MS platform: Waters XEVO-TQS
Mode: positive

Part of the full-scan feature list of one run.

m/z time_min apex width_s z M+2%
130.992 3.45 8.5e6 14 - -
131.184 3.45 7.8e6 33 - -
128.174 3.45 3.9e6 61 - -
217.057 3.45 3.2e6 45 - -
146.489 3.45 3.1e6 16 - -
179.148 3.45 2.6e6 45 - -
179.020 3.48 2.5e6 35 - -
280.706 3.48 2.3e6 12 - -
195.477 3.52 2.2e6 24 - -
283.075 3.52 2.1e6 8 - -
239.149 3.52 2.0e6 31 - -
150.075 3.55 3.5e6 135 - -
178.828 3.55 2.8e6 59 - -
171.848 3.55 2.4e6 16 - -
239.213 3.55 2.3e6 20 - -
234.987 3.55 1.9e6 14 - -
371.243 3.55 1.6e6 18 - -
199.255 3.59 4.9e6 18 - -
161.346 3.59 4.7e6 63 - -
149.755 3.59 3.0e6 55 - -
100.957 3.59 2.5e6 43 - -
101.661 3.59 2.2e6 51 - -
139.189 3.59 1.8e6 16 - -
131.440 3.62 3.0e6 24 - -
114.405 3.62 2.9e6 20 - -
198.807 3.62 2.9e6 100 - -
133.809 3.62 2.3e6 14 - -
181.518 3.62 2.0e6 29 - -
157.888 3.62 1.6e6 16 - -
127.918 3.65 4.6e6 35 - -
117.928 3.65 2.8e6 14 - -
224.357 3.65 2.5e6 18 - -
216.929 3.65 2.4e6 47 - -
100.765 3.65 2.2e6 29 - -
84.818 3.69 2.8e6 37 - -
158.336 3.69 1.9e6 16 - -
112.036 3.72 9.0e6 20 - -
110.947 3.72 9.0e6 12 - -
111.139 3.72 8.7e6 27 - -
112.164 3.72 6.9e6 41 - -
130.672 3.72 6.4e6 43 - -
111.844 3.72 5.4e6 37 - -
150.331 3.72 2.9e6 61 - -
148.666 3.72 2.6e6 57 - -
86.740 3.76 3.9e6 12 - -
86.804 3.76 3.8e6 12 - -
87.060 3.76 3.3e6 43 - -
113.637 3.76 2.9e6 37 - -
87.380 3.76 2.7e6 12 - -
238.829 3.76 2.3e6 20 - -
112.100 3.79 5.4e6 24 - -
111.908 3.79 5.0e6 35 - -
112.740 3.79 3.3e6 16 - -
101.789 3.79 3.1e6 27 - -
293.512 3.79 2.8e6 22 - -
125.997 3.79 2.6e6 22 - -
86.612 3.79 2.3e6 8 - -
111.331 3.82 7.9e6 20 - -
112.228 3.82 7.1e6 22 - -
294.985 3.82 2.4e6 14 - -
139.061 3.82 1.9e6 27 - -
181.966 3.86 2.4e7 10 - -
182.158 3.86 2.1e7 10 - -
182.414 3.86 1.8e7 12 - -
182.478 3.86 1.3e7 10 - -
181.710 3.86 1.2e7 12 - -
130.992 3.86 1.1e7 10 - -
131.056 3.86 1.0e7 14 - -
130.928 3.86 1.0e7 14 - -
131.120 3.86 9.4e6 41 - -
182.606 3.86 7.3e6 12 - -
183.311 3.86 4.4e6 14 - -
182.734 3.86 3.9e6 16 - -
182.798 3.86 3.8e6 10 - -
114.149 3.86 3.5e6 61 - -
183.182 3.86 3.4e6 16 - -
216.993 3.86 3.3e6 88 - -
87.572 3.86 3.2e6 18 - -
182.862 3.86 2.8e6 18 - -
223.333 3.86 2.6e6 14 - -
280.642 3.86 2.4e6 57 - -
128.622 3.86 2.1e6 16 - -
239.085 3.86 2.0e6 14 - -
69.320 3.86 1.8e6 14 - -
182.222 3.89 2.2e7 10 - -
182.094 3.89 2.1e7 12 - -
182.030 3.89 2.1e7 12 - -
182.350 3.89 2.1e7 12 - -
181.902 3.89 2.0e7 10 - -
182.286 3.89 1.9e7 12 - -
181.838 3.89 1.8e7 12 - -
181.774 3.89 1.6e7 12 - -
182.542 3.89 8.7e6 10 - -
181.646 3.89 8.4e6 12 - -
182.670 3.89 5.3e6 10 - -
183.118 3.89 4.4e6 14 - -
183.246 3.89 3.5e6 12 - -
149.947 3.89 3.4e6 106 - -
182.926 3.89 3.0e6 10 - -
101.085 3.89 2.7e6 24 - -
283.011 3.89 2.5e6 18 - -
183.439 3.89 2.4e6 12 - -
222.820 3.89 2.4e6 18 - -
181.582 3.89 2.3e6 61 - -
160.577 3.89 2.3e6 49 - -
239.341 3.89 2.3e6 14 - -
111.011 3.93 1.0e7 22 - -
111.203 3.93 7.9e6 24 - -
111.396 3.93 6.8e6 29 - -
111.972 3.93 6.5e6 37 - -
130.608 3.93 6.3e6 22 - -
111.652 3.93 4.3e6 49 - -
128.366 3.93 4.0e6 29 - -
127.790 3.93 4.0e6 27 - -
128.046 3.93 4.0e6 55 - -
126.253 3.93 3.5e6 18 - -
101.853 3.93 3.4e6 94 - -
126.061 3.93 3.2e6 18 - -
127.982 3.93 3.2e6 16 - -
127.726 3.93 3.2e6 18 - -
126.125 3.93 3.2e6 18 - -
126.317 3.93 3.1e6 27 - -
160.642 3.93 3.1e6 61 - -
147.322 3.93 2.9e6 18 - -
84.050 3.93 2.7e6 37 - -
102.366 3.93 2.4e6 47 - -
179.212 3.93 2.1e6 61 - -
126.701 3.93 1.9e6 18 - -
112.997 3.96 4.5e6 47 - -
113.765 3.96 3.6e6 124 - -
176.651 3.96 3.1e6 51 - -
239.021 3.96 2.7e6 12 - -
223.653 3.96 2.5e6 22 - -
145.465 3.96 2.4e6 29 - -
176.715 3.99 3.8e6 98 - -
83.858 3.99 3.4e6 14 - -
194.389 3.99 3.4e6 100 - -
84.178 3.99 3.2e6 35 - -
84.306 3.99 2.9e6 35 - -
118.312 3.99 2.8e6 43 - -
177.547 3.99 2.7e6 73 - -
84.882 3.99 2.6e6 49 - -
83.922 3.99 2.4e6 22 - -
112.356 4.03 5.2e6 33 - -
223.973 4.03 3.9e6 8 - -
85.010 4.03 3.4e6 18 - -
85.075 4.03 2.7e6 24 - -
222.052 4.06 5.3e6 20 - -
280.898 4.06 4.1e6 37 - -
112.868 4.06 3.7e6 20 - -
113.189 4.06 3.5e6 73 - -
113.381 4.06 3.1e6 31 - -
73.611 4.06 3.0e6 33 - -
224.421 4.06 2.6e6 29 - -
157.952 4.06 2.6e6 33 - -
198.743 4.06 2.4e6 67 - -
101.021 4.06 2.2e6 29 - -
216.673 4.06 1.5e6 12 - -
129.967 4.10 2.7e6 14 - -
83.986 4.10 2.2e6 16 - -
130.223 4.10 2.0e6 27 - -
178.764 4.10 2.0e6 18 - -
130.992 4.13 1.0e7 14 - -
179.084 4.13 3.3e6 63 - -
69.256 4.13 3.0e6 161 - -
149.691 4.13 2.4e6 24 - -
174.281 4.13 1.6e6 18 - -
158.336 4.13 1.6e6 8 - -
110.883 4.16 9.8e6 10 - -
110.819 4.16 8.6e6 10 - -
111.075 4.16 8.5e6 8 - -
110.691 4.16 7.5e6 12 - -
111.267 4.16 7.4e6 8 - -
110.627 4.16 6.1e6 14 - -
101.725 4.16 3.7e6 61 - -
149.307 4.16 3.6e6 35 - -
113.317 4.16 3.2e6 37 - -
128.686 4.16 3.0e6 161 - -
194.645 4.16 2.7e6 84 - -
280.770 4.16 2.4e6 31 - -
158.272 4.16 2.4e6 20 - -
193.812 4.16 2.2e6 16 - -
149.755 4.16 2.2e6 27 - -
239.213 4.16 1.8e6 8 - -
282.242 4.16 1.5e6 18 - -
112.292 4.20 6.3e6 35 - -
113.061 4.20 5.8e6 10 - -
111.780 4.20 5.5e6 35 - -
112.420 4.20 4.2e6 16 - -
113.125 4.20 4.1e6 24 - -
112.932 4.20 3.7e6 51 - -
113.253 4.20 3.6e6 14 - -
118.056 4.20 3.5e6 16 - -
112.804 4.20 3.4e6 43 - -
87.316 4.20 2.9e6 18 - -
153.021 4.20 2.7e6 14 - -
117.671 4.20 2.4e6 18 - -
295.241 4.20 2.4e6 27 - -
207.260 4.20 1.9e6 18 - -
216.737 4.20 1.6e6 24 - -
